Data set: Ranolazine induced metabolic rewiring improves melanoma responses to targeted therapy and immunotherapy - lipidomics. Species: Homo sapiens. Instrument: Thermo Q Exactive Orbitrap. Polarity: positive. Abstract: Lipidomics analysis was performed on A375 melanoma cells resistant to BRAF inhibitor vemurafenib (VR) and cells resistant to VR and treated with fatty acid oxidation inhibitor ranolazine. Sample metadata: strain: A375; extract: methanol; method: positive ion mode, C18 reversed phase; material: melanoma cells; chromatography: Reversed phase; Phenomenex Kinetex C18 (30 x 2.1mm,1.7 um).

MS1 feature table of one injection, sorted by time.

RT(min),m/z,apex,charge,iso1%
1.74,205.1228,2.5e4,-,-
1.74,163.1485,2.5e4,-,-
1.74,488.3226,2.4e4,-,-
1.76,379.2849,3.2e5,-,-
1.76,485.2903,1.3e5,-,-
1.76,502.3179,8.5e4,-,-
1.76,650.4401,8.3e4,1,44
1.76,584.4731,4.4e4,-,-
1.76,158.1543,3.1e4,-,-
1.76,337.2008,2.9e4,-,-
1.76,312.2983,2.6e4,-,-
1.76,346.2230,2.4e4,-,-
1.76,234.1494,2.3e4,-,-
1.76,135.1171,2.3e4,-,-
1.76,374.2543,2.2e4,-,-
1.78,339.2513,1.5e5,-,-
1.78,299.2586,1.3e5,-,-
1.78,317.2692,7.2e4,-,-
1.78,287.2374,6.4e4,-,-
1.78,758.2227,2.7e4,-,-
1.78,246.1704,2.4e4,-,-
1.78,476.3591,2.4e4,-,-
1.78,193.1591,2.2e4,-,-
1.78,309.2277,2.0e4,-,-
1.80,224.1286,2.9e4,-,-
1.80,311.2586,2.0e4,-,-
1.83,387.3111,2.9e5,-,-
1.83,405.3005,1.1e5,-,-
1.83,496.4215,7.7e4,-,-
1.83,452.3133,6.5e4,-,-
1.83,422.3478,6.4e4,-,-
1.83,169.1703,3.9e4,-,-
1.83,186.1129,2.9e4,-,-
1.83,628.5007,2.5e4,-,-
1.83,167.1546,2.1e4,-,-
1.83,157.1227,2.1e4,-,-
1.85,452.3952,7.4e4,-,-
1.85,402.2857,3.2e4,-,-
1.85,210.0846,3.0e4,-,-
1.85,416.3013,2.5e4,-,-
1.85,400.2699,2.3e4,-,-
1.85,236.1650,2.3e4,-,-
1.89,326.3055,5.5e4,-,-
1.91,429.2515,2.7e5,-,-
1.91,256.2637,2.7e5,1,19
1.91,413.2760,2.3e5,-,-
1.91,412.3902,1.7e5,-,-
1.91,430.3893,1.4e5,-,-
1.91,401.2653,1.1e5,-,-
1.91,537.3390,1.0e5,-,-
1.91,533.3444,9.5e4,-,-
1.91,445.2550,9.4e4,-,-
1.91,431.2756,8.4e4,-,-
1.91,297.2427,7.8e4,-,-
1.91,559.3603,7.4e4,-,-
1.91,367.2108,7.1e4,-,-
1.91,563.3185,6.8e4,-,-
1.91,420.3321,6.8e4,-,-
1.91,497.4324,6.7e4,-,-
1.91,465.3187,6.5e4,-,-
1.91,439.2318,6.5e4,-,-
1.91,563.3546,6.1e4,-,-
1.91,403.2816,6.1e4,-,-
1.91,684.2037,5.6e4,-,-
1.93,797.4845,2.3e5,-,-
1.93,762.5034,2.3e5,-,-
1.93,389.3377,1.7e5,-,-
1.93,439.2665,1.7e5,-,-
1.93,759.5298,1.6e5,-,-
1.93,427.3037,1.5e5,-,-
1.93,311.2950,1.4e5,-,-
1.93,184.0735,1.3e5,-,-
1.93,255.2321,1.2e5,-,-
1.93,735.4838,1.2e5,-,-
1.93,489.2814,1.2e5,-,-
1.93,348.0709,1.1e5,-,-
1.93,484.2708,1.1e5,-,-
1.93,505.3126,1.0e5,-,-
1.93,279.2320,9.7e4,-,-
1.93,377.2155,9.7e4,-,-
1.93,288.2538,9.7e4,-,-
1.93,343.2960,9.4e4,-,-
1.93,575.3557,9.2e4,-,-
1.93,339.1796,9.1e4,-,-
1.93,354.3363,8.8e4,-,-
1.93,376.3193,8.7e4,-,-
1.93,527.3171,8.4e4,-,-
1.93,483.2725,8.3e4,-,-
1.93,437.2867,8.1e4,-,-
1.93,455.2257,7.8e4,-,-
1.93,521.3443,7.6e4,-,-
1.93,399.1995,7.6e4,-,-
1.93,495.3288,7.5e4,-,-
1.93,159.0418,7.5e4,-,-
1.93,251.2009,6.9e4,-,-
1.93,253.2165,6.5e4,-,-
1.93,265.2165,6.5e4,-,-
1.93,443.2255,6.3e4,-,-
1.93,351.3266,6.1e4,-,-
1.93,421.3680,6.1e4,-,-
